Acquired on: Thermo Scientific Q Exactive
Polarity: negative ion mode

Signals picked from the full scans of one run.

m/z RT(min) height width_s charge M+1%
873.339 7.05 2.6e5 18 - -
140.922 7.05 1.5e5 13 - -
703.500 7.05 1.3e5 11 - -
493.485 7.06 3.6e5 21 - -
70.927 7.06 2.1e5 3 - -
72.923 7.06 1.8e5 3 - -
917.010 7.06 1.6e5 10 - -
891.507 7.06 1.6e5 2 - -
981.010 7.06 1.3e5 4 - -
535.657 7.06 1.2e5 5 - -
438.485 7.06 7.6e5 31 - -
175.001 7.06 1.6e5 33 - -
448.650 7.06 1.2e5 10 - -
482.654 7.07 4.0e5 19 - -
731.001 7.07 3.1e5 2 - -
768.001 7.07 2.8e5 7 - -
624.995 7.07 2.7e5 23 - -
837.506 7.07 2.6e5 11 - -
874.006 7.07 2.6e5 21 - -
781.008 7.07 2.6e5 7 - -
983.341 7.07 2.0e5 19 - -
942.514 7.07 1.7e5 5 - -
787.665 7.07 1.6e5 16 - -
489.990 7.07 1.4e5 10 - -
529.267 7.07 1.4e5 4 - -
839.668 7.07 1.3e5 3 - -
697.329 7.07 4.1e5 20 - -
459.994 7.07 3.9e5 20 - -
834.677 7.07 3.3e5 4 3 76
545.489 7.07 3.2e5 21 - -
697.995 7.07 3.1e5 13 - -
178.051 7.07 2.6e5 8 - -
782.007 7.07 2.3e5 21 - -
764.007 7.07 2.2e5 5 - -
696.330 7.07 1.7e5 23 - -
838.338 7.07 1.7e5 8 - -
512.997 7.07 1.4e5 14 - -
697.662 7.07 1.3e5 2 - -
263.628 7.08 3.2e5 6 2 34
70.965 7.08 2.3e5 7 - -
694.999 7.08 1.9e5 15 - -
835.509 7.08 1.6e5 10 - -
590.658 7.08 1.4e5 2 - -
691.338 7.08 1.4e5 6 - -
871.343 7.08 1.7e5 18 - -
528.263 7.09 3.3e5 7 - -
639.667 7.09 2.9e5 19 - -
661.328 7.09 2.4e5 9 - -
694.335 7.09 2.4e5 2 - -
229.156 7.09 2.3e5 6 - -
768.666 7.09 2.1e5 8 - -
704.500 7.09 2.0e5 6 - -
513.995 7.09 6.5e5 29 - -
553.991 7.09 4.4e5 21 - -
730.002 7.09 4.3e5 21 - -
386.480 7.09 3.3e5 20 - -
599.491 7.09 2.3e5 24 - -
918.009 7.09 1.7e5 20 - -
943.345 7.09 1.7e5 4 - -
732.997 7.09 1.4e5 15 - -
656.669 7.09 1.4e5 21 - -
932.258 7.09 1.3e5 1 - -
677.997 7.09 1.3e5 7 - -
593.501 7.09 1.3e5 26 - -
307.974 7.10 3.7e5 28 - -
606.994 7.10 2.8e5 7 - -
841.001 7.10 2.1e5 22 - -
927.008 7.10 2.0e5 11 - -
546.488 7.10 2.0e5 21 - -
534.990 7.10 1.9e5 7 - -
497.992 7.10 1.7e5 8 - -
555.322 7.10 1.6e5 9 - -
930.261 7.10 1.4e5 5 - -
426.322 7.10 6.9e5 27 - -
552.659 7.10 6.8e5 19 - -
541.495 7.10 3.6e5 22 - -
946.008 7.10 3.3e5 12 - -
391.653 7.10 2.7e5 18 - -
623.330 7.10 2.6e5 3 - -
661.994 7.10 1.7e5 16 - -
379.490 7.10 1.4e5 15 - -
903.759 7.10 1.3e5 7 2 105
435.988 7.10 1.3e5 11 - -
980.012 7.11 4.1e5 18 1 26
605.662 7.11 3.9e5 17 - -
567.997 7.11 2.8e5 20 - -
499.324 7.11 1.9e5 9 - -
916.510 7.11 1.8e5 8 - -
490.988 7.11 1.7e5 7 - -
732.664 7.11 1.5e5 13 - -
980.343 7.11 1.5e5 5 - -
276.479 7.11 7.6e5 26 - -
514.994 7.11 6.1e5 24 - -
678.330 7.11 2.6e5 13 - -
70.926 7.11 2.3e5 6 - -
698.661 7.11 2.2e5 15 - -
891.008 7.11 1.9e5 7 - -
72.923 7.11 1.9e5 6 - -
141.973 7.11 1.9e5 27 - -
140.922 7.11 1.7e5 5 - -
142.918 7.11 1.6e5 10 - -
464.486 7.11 1.4e5 26 - -
763.342 7.11 1.3e5 4 - -
679.663 7.11 1.3e5 6 - -
487.494 7.12 6.7e5 30 - -
553.325 7.12 5.5e5 20 - -
658.666 7.12 4.4e5 19 - -
625.993 7.12 3.3e5 10 - -
764.672 7.12 2.9e5 6 - -
677.664 7.12 2.9e5 7 - -
231.953 7.12 2.2e5 21 - -
498.658 7.12 2.2e5 15 - -
201.967 7.12 2.0e5 23 - -
247.980 7.12 1.7e5 20 - -
805.333 7.12 1.5e5 12 - -
702.502 7.12 1.2e5 7 - -
589.326 7.12 2.7e5 9 - -
329.981 7.12 2.2e5 8 - -
872.009 7.12 2.0e5 20 - -
356.483 7.12 2.0e5 21 - -
639.001 7.12 2.0e5 12 - -
925.677 7.12 1.8e5 13 - -
180.947 7.12 1.8e5 24 - -
749.667 7.12 1.3e5 13 - -
755.505 7.12 1.3e5 4 - -
976.683 7.12 1.3e5 6 - -
444.656 7.13 7.6e5 22 - -
143.970 7.13 1.9e5 29 - -
172.098 7.13 1.5e5 7 - -
382.984 7.13 1.5e5 14 - -
543.492 7.13 5.2e5 23 - -
430.316 7.13 2.3e5 19 - -
819.672 7.13 2.1e5 20 - -
662.660 7.13 1.5e5 9 - -
659.331 7.14 4.2e5 20 - -
569.994 7.14 3.9e5 22 - -
550.662 7.14 3.9e5 15 - -
786.999 7.14 3.8e5 11 - -
598.493 7.14 3.5e5 29 - -
766.004 7.14 3.5e5 18 - -
834.011 7.14 2.3e5 20 - -
917.011 7.14 1.8e5 3 - -
890.509 7.14 1.7e5 12 1 88
747.668 7.14 1.5e5 5 - -
984.006 7.14 1.5e5 8 - -
585.332 7.14 1.4e5 5 - -
430.982 7.14 1.2e5 2 - -
694.667 7.14 7.9e5 21 - -
696.664 7.14 6.8e5 19 - -
551.993 7.14 6.7e5 17 - -
481.988 7.14 5.2e5 16 - -
413.980 7.14 4.7e5 22 - -
412.981 7.14 4.5e5 21 - -
304.978 7.14 4.4e5 25 - -
433.492 7.14 3.4e5 20 - -
514.661 7.14 3.2e5 19 - -
945.508 7.14 2.5e5 13 - -
836.341 7.14 2.0e5 2 - -
837.672 7.14 2.0e5 20 - -
749.002 7.14 1.7e5 12 - -
424.991 7.14 1.7e5 21 - -
446.320 7.14 1.6e5 2 - -
535.656 7.14 1.3e5 4 - -
626.992 7.14 1.3e5 5 - -
903.260 7.14 1.3e5 4 - -
335.171 7.14 1.3e5 3 - -
520.985 7.14 1.3e5 18 - -
656.004 7.14 1.3e5 3 - -
836.009 7.15 8.2e5 21 1 63
434.490 7.15 7.7e5 21 - -
447.319 7.15 4.0e5 16 - -
765.337 7.15 3.6e5 18 - -
786.001 7.15 2.6e5 10 - -
729.336 7.15 2.3e5 10 - -
585.997 7.15 2.2e5 19 - -
158.082 7.15 1.8e5 6 - -
928.338 7.15 1.4e5 9 - -
497.992 7.15 1.3e5 2 - -
515.326 7.15 4.7e5 21 - -
544.491 7.15 4.4e5 21 - -
587.329 7.15 3.4e5 18 - -
129.940 7.15 2.3e5 19 - -
572.990 7.15 2.1e5 19 1 48
728.005 7.15 1.7e5 10 - -
693.668 7.15 1.6e5 4 - -
521.984 7.15 1.5e5 22 - -
465.305 7.15 1.4e5 7 - -
443.990 7.16 6.3e5 20 - -
784.337 7.16 5.8e5 18 - -
980.678 7.16 4.8e5 19 - -
800.008 7.16 3.5e5 20 - -
443.324 7.16 3.3e5 18 - -
554.656 7.16 3.1e5 11 - -
498.263 7.16 2.5e5 5 - -
196.973 7.16 2.3e5 21 - -
820.338 7.16 2.1e5 14 - -
943.346 7.16 1.5e5 7 - -
590.658 7.16 1.4e5 5 - -
409.486 7.16 1.3e5 13 - -
445.321 7.16 8.9e5 21 - -
